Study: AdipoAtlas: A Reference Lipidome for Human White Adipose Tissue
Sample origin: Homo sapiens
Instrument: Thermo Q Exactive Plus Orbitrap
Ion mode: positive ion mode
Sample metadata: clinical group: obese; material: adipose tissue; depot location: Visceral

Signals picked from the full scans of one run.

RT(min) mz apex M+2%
27.56 300.915 7.0e5 -
27.57 335.032 5.4e5 -
27.58 205.075 5.2e6 -
27.58 144.979 1.1e6 -
27.58 246.101 9.5e5 -
27.58 104.959 6.8e5 -
27.58 412.863 7.7e5 -
27.58 227.070 7.5e5 -
27.58 316.002 7.0e5 -
27.59 163.028 4.9e6 -
27.59 159.030 1.1e6 -
27.59 183.044 5.7e5 -
27.60 133.960 1.4e6 -
27.60 292.986 9.2e5 -
27.61 118.065 2.0e6 -
27.61 204.054 1.6e6 -
27.61 224.128 1.4e6 -
27.61 187.047 8.5e5 -
27.62 131.962 2.9e6 -
27.62 144.979 1.7e6 -
27.62 255.944 1.4e6 -
27.62 474.833 8.7e5 -
27.62 344.875 8.7e5 -
27.62 129.979 6.0e5 -
27.62 185.023 5.3e5 -
27.63 102.092 2.7e6 -
27.63 214.917 2.1e6 -
27.63 232.928 1.2e6 -
27.63 274.975 9.9e5 -
27.63 362.886 6.0e5 -
27.64 145.979 2.7e6 -
27.64 149.023 6.0e5 -
27.64 215.095 5.8e5 -
27.65 143.997 2.7e6 -
27.65 273.955 7.8e5 -
27.65 242.881 1.9e6 -
27.65 133.960 1.8e6 -
27.65 140.997 5.3e5 -
27.66 224.128 1.9e6 -
27.66 246.876 5.9e5 -
27.67 244.879 1.5e6 -
27.67 122.987 6.0e5 -
27.68 145.979 3.3e6 -
27.68 266.961 9.1e5 -
27.68 235.913 7.5e5 -
27.69 131.962 3.7e6 -
27.69 147.977 1.6e6 -
27.69 268.960 8.3e5 -
27.69 153.948 7.7e5 -
27.70 149.953 1.8e6 -
27.70 190.979 1.2e6 -
27.71 214.095 9.6e5 -
27.71 252.909 2.0e6 107
27.71 192.976 9.3e5 -
27.71 144.749 6.9e5 -
27.71 145.215 5.7e5 -
27.72 131.962 4.1e6 47
27.72 233.915 8.4e5 -
27.73 151.950 1.0e6 -
27.74 148.953 7.7e5 -
27.75 131.962 4.5e6 43
27.75 102.092 2.4e6 -
27.75 226.913 2.0e6 -
27.75 224.914 1.8e6 -
27.75 189.980 8.8e5 -
27.79 141.000 3.3e6 -
27.80 214.084 9.1e5 -
27.85 131.962 2.8e6 -
27.87 131.962 2.9e6 -
27.89 148.953 7.1e5 -
27.92 141.000 3.1e6 -
27.92 118.065 2.3e6 -
27.92 214.085 8.4e5 -
27.93 214.095 7.5e5 -
27.94 131.962 2.0e6 -
27.95 133.960 1.0e6 -
27.99 141.000 2.6e6 -
28.03 143.997 6.3e5 -
28.03 100.076 5.8e6 -
28.04 164.013 2.7e6 -
28.05 147.984 3.2e6 -
28.06 118.066 1.9e6 -
28.07 214.095 5.4e5 -
28.09 100.076 5.6e6 -
28.09 118.065 2.2e6 -
28.11 141.000 2.5e6 -
28.13 100.076 5.6e6 -
28.15 141.000 2.5e6 -
28.16 100.076 5.4e6 -
28.16 144.985 9.4e5 -
28.18 214.084 6.1e5 -
28.20 125.986 2.5e6 -
28.22 102.092 1.8e6 -
28.22 118.065 1.7e6 -
28.22 164.013 1.4e6 -
28.22 105.954 5.7e6 -
28.24 214.084 7.0e5 -
28.25 144.979 5.9e5 -
28.26 105.954 5.0e6 -
28.27 141.000 2.8e6 -
28.27 118.065 2.2e6 -
28.27 214.095 7.0e5 -
28.28 125.986 2.3e6 -
28.28 101.080 5.9e5 -
28.29 102.092 1.9e6 -
28.30 164.013 1.1e6 -
28.31 167.013 1.5e6 -
28.33 171.149 5.6e5 -
28.35 105.954 4.1e6 -
28.35 147.984 1.6e6 -
28.35 100.076 5.7e6 -
28.39 147.984 1.4e6 -
28.39 145.979 5.3e5 -
28.40 167.013 9.7e5 -
28.40 214.084 5.7e5 -
28.41 102.092 1.6e6 -
28.42 164.921 7.2e5 -
28.42 210.058 6.5e5 -
28.46 214.084 6.6e5 -
28.48 114.092 6.7e5 -
28.50 100.076 6.1e6 -
28.50 102.092 2.1e6 -
28.53 105.954 3.0e6 -
28.54 121.966 3.5e6 -
28.57 118.065 2.2e6 -
28.58 141.000 2.8e6 -
28.58 102.092 1.8e6 -
28.60 214.084 7.5e5 -
28.64 141.000 2.6e6 -
28.64 214.084 6.1e5 -
28.66 100.076 5.8e6 -
28.66 167.013 1.3e6 -
28.68 149.023 5.4e5 -
28.69 103.956 5.3e6 -
28.69 100.076 5.1e6 -
28.69 141.000 2.5e6 -
28.71 103.956 4.9e6 -
28.73 214.084 6.3e5 -
28.75 100.076 5.6e6 -
28.75 125.986 1.9e6 -
28.75 288.922 7.5e5 -
28.77 103.956 4.7e6 -
28.77 105.954 2.3e6 -
28.78 121.966 2.7e6 -
28.79 103.956 4.0e6 -
28.81 214.095 5.5e5 -
28.86 215.089 6.6e5 -
28.86 141.000 2.7e6 -
28.86 214.084 6.9e5 -
28.86 171.149 5.4e5 -
28.87 103.956 4.3e6 -
28.92 167.013 1.0e6 -
28.93 105.954 1.7e6 -
28.93 214.084 5.7e5 -
28.95 100.076 5.8e6 -
28.97 141.000 2.3e6 -
28.97 105.954 1.7e6 -
28.99 114.092 8.3e5 -
28.99 101.080 5.8e5 -
28.99 167.013 1.2e6 -
29.02 171.149 6.0e5 -
29.03 141.000 2.6e6 -
29.04 105.954 1.5e6 -
29.04 214.095 5.9e5 -
29.08 100.076 5.8e6 -
29.08 125.986 1.8e6 -
29.08 167.013 1.2e6 -
29.08 147.984 5.9e5 -
29.09 210.058 7.2e5 -
29.13 149.023 5.3e5 -
29.14 100.076 6.0e6 -
29.14 102.092 2.3e6 -
29.17 167.013 1.0e6 -
29.19 214.084 6.3e5 -
29.21 141.000 2.5e6 -
29.22 214.095 5.5e5 -
29.24 141.000 2.5e6 -
29.24 149.023 5.3e5 -
29.24 100.076 5.3e6 -
29.24 105.954 1.4e6 -
29.26 214.084 6.4e5 -
29.27 101.080 5.3e5 -
29.30 100.076 5.3e6 -
29.36 158.027 5.9e6 -
29.36 141.000 2.4e6 -
29.38 100.076 5.7e6 -
29.39 125.986 1.7e6 -
29.39 210.058 7.1e5 -
29.40 102.092 2.4e6 -
29.42 125.986 1.8e6 -
29.42 167.013 1.2e6 -
29.43 100.076 6.0e6 -
29.43 114.092 8.8e5 -
29.43 214.084 6.3e5 -
29.43 171.149 5.4e5 -
29.44 141.000 2.3e6 -
29.44 123.965 6.4e5 -
29.45 103.956 2.7e6 -
29.47 123.965 6.9e5 -
29.49 100.076 5.7e6 -
29.51 102.092 1.9e6 -
29.56 103.956 2.4e6 -
29.57 114.092 9.0e5 -
29.60 101.080 5.8e5 -
29.62 171.149 5.4e5 -
29.65 118.065 2.1e6 -
29.65 105.954 1.0e6 -
29.65 215.089 7.2e5 -
29.66 141.000 2.5e6 -
29.66 123.965 6.3e5 -
29.67 103.956 2.5e6 -
29.69 100.076 5.5e6 -
29.72 103.956 2.3e6 -
29.73 114.092 8.0e5 -
29.74 102.092 1.8e6 -
29.74 226.951 5.7e5 -
29.75 158.027 6.1e6 -
29.75 105.954 9.5e5 -
29.75 220.935 7.1e5 -
29.75 214.095 5.6e5 -
29.76 103.956 2.3e6 -
29.80 214.085 5.8e5 -
29.82 158.027 5.9e6 -
29.82 141.000 2.4e6 -
29.82 103.956 2.2e6 -
29.82 214.084 6.3e5 -
29.82 123.965 6.2e5 -
29.86 199.189 1.2e6 -
29.87 102.092 1.9e6 -
29.88 100.076 5.1e6 -
29.92 100.076 5.5e6 -
29.92 171.149 5.4e5 -
29.93 103.956 2.1e6 -
29.94 118.065 2.0e6 -
29.94 105.954 9.4e5 -
29.94 214.095 5.7e5 -
29.95 158.027 6.2e6 4
29.95 141.000 2.6e6 -
29.97 100.076 5.4e6 -
29.99 214.084 6.7e5 -
29.99 123.965 5.5e5 -
30.00 100.076 5.3e6 -
30.01 167.013 1.3e6 -
30.01 114.092 9.1e5 -
30.02 141.000 2.3e6 -
30.02 103.956 1.9e6 -
30.03 121.966 1.1e6 -
30.05 100.076 5.4e6 -
30.06 103.956 2.0e6 -
30.07 105.954 9.5e5 -
30.10 141.000 2.6e6 -
30.10 121.966 1.2e6 -
30.10 214.095 5.8e5 -
30.12 100.076 5.3e6 -
30.13 226.951 5.4e5 -
30.14 167.013 1.0e6 -
30.16 214.085 6.3e5 -
30.16 171.149 5.4e5 -
30.17 103.956 2.0e6 -
30.17 105.954 9.2e5 -
30.20 214.084 7.1e5 -
30.24 103.956 1.8e6 -
30.25 125.986 1.7e6 -
30.26 214.095 5.7e5 -
30.28 214.084 6.6e5 -
30.29 103.956 2.0e6 -
30.29 105.954 8.9e5 -
30.30 118.065 2.1e6 -
30.33 100.076 5.6e6 -
30.34 141.000 2.5e6 -
30.34 103.956 1.8e6 -
30.34 214.095 7.0e5 -
30.39 100.076 5.8e6 -
30.41 158.027 5.9e6 -
30.41 103.956 1.9e6 -
30.41 102.092 1.4e6 -
30.42 214.084 6.6e5 -
30.45 103.956 1.9e6 -
30.46 114.092 7.8e5 -
30.46 100.076 5.4e6 -
30.50 214.084 5.8e5 -
30.51 141.000 2.7e6 -
30.51 103.956 1.9e6 -
30.52 199.189 1.3e6 -
30.53 114.092 8.2e5 -
30.55 103.956 1.8e6 -
30.56 121.966 1.0e6 -
30.56 171.149 5.7e5 -
30.57 118.065 2.0e6 -
30.59 141.000 2.5e6 -
30.60 214.084 6.5e5 -
30.60 214.095 5.8e5 -
30.63 103.956 1.8e6 -
30.65 100.076 5.5e6 -
30.65 146.980 5.9e6 -
30.66 167.013 1.2e6 -
30.67 100.076 6.0e6 -
30.67 288.922 8.1e5 -
30.68 158.027 5.7e6 -
30.68 149.023 5.4e5 -
30.69 100.076 5.4e6 -
30.71 141.000 2.5e6 -
30.71 226.951 6.2e5 -
30.74 158.027 6.0e6 -
30.76 100.076 5.7e6 -
30.81 158.027 5.8e6 -
30.81 118.065 2.1e6 -
30.81 105.954 7.8e5 -
30.81 214.084 7.0e5 -
30.82 141.000 2.3e6 -
30.82 214.095 5.5e5 -
30.84 158.027 6.2e6 -
30.84 214.084 5.8e5 -
30.84 125.986 1.8e6 -
30.85 146.980 6.0e6 -
30.90 118.065 2.0e6 -
30.90 226.951 5.3e5 -
30.90 103.956 1.7e6 -
30.90 210.058 7.1e5 -
30.90 214.095 5.6e5 -
30.93 105.954 7.2e5 -
30.94 214.084 6.9e5 -
30.96 167.013 1.2e6 -
30.96 114.092 8.6e5 -
30.97 214.095 6.0e5 -
31.00 103.956 1.7e6 -
31.00 105.954 7.4e5 -
31.01 149.023 5.6e5 -
31.03 171.149 5.4e5 -
31.07 146.980 5.6e6 -
31.09 105.954 7.2e5 -
31.09 214.084 6.7e5 -
31.09 149.023 5.4e5 -
31.10 100.076 5.2e6 -
31.10 103.956 1.6e6 -
31.13 103.956 1.7e6 -
31.15 100.076 5.6e6 -
31.16 105.954 7.7e5 -
31.18 118.065 2.1e6 -
31.21 167.013 1.2e6 -
31.23 103.956 1.4e6 -
31.25 171.149 5.3e5 -
31.27 141.000 2.4e6 -
31.27 103.956 1.5e6 -
31.27 214.095 5.9e5 -
31.28 226.951 5.7e5 -
31.29 100.076 5.7e6 -
31.29 146.980 5.5e6 -
31.30 214.085 6.9e5 -
31.31 146.980 5.8e6 -
31.31 100.076 5.3e6 -
31.34 145.986 6.2e5 -
31.35 118.065 2.1e6 -
31.35 103.956 1.5e6 -
31.36 214.084 6.3e5 -
31.37 149.023 5.6e5 -
31.38 146.980 6.2e6 -
31.38 100.076 5.7e6 -
31.38 167.013 1.1e6 -
31.41 141.000 2.5e6 -
31.41 103.956 1.5e6 -
31.42 226.951 5.4e5 -
31.43 214.095 5.5e5 -
31.45 171.149 5.7e5 -
31.46 100.076 5.9e6 -
31.46 210.058 7.1e5 -
31.46 145.986 6.3e5 -
31.48 141.000 2.6e6 -
31.50 226.951 5.8e5 -
31.51 100.076 5.5e6 -
31.51 103.956 1.5e6 -
31.52 214.084 7.1e5 -
31.55 100.076 5.4e6 -
31.55 103.956 1.4e6 -
31.57 141.000 2.6e6 -
31.57 121.966 8.9e5 -
31.58 100.076 5.1e6 -
31.59 171.149 5.6e5 -
31.61 146.980 5.8e6 -
31.63 146.980 5.8e6 -
31.63 103.956 1.5e6 -
31.63 121.966 9.1e5 -
31.64 100.076 5.0e6 -
31.64 145.986 6.0e5 -
31.65 141.000 2.4e6 -
31.65 214.084 6.3e5 -
31.67 105.954 7.2e5 -
31.71 103.956 1.5e6 -
31.73 118.065 2.1e6 -
31.73 214.084 6.6e5 -
31.73 220.934 7.2e5 -
31.73 105.954 6.5e5 -
31.76 100.076 5.9e6 -
31.76 167.013 1.2e6 -
31.77 146.980 5.8e6 -
31.78 158.027 5.9e6 -
31.78 171.149 5.4e5 -
31.80 103.956 1.5e6 -
31.81 101.080 5.3e5 -
31.82 146.980 5.6e6 -
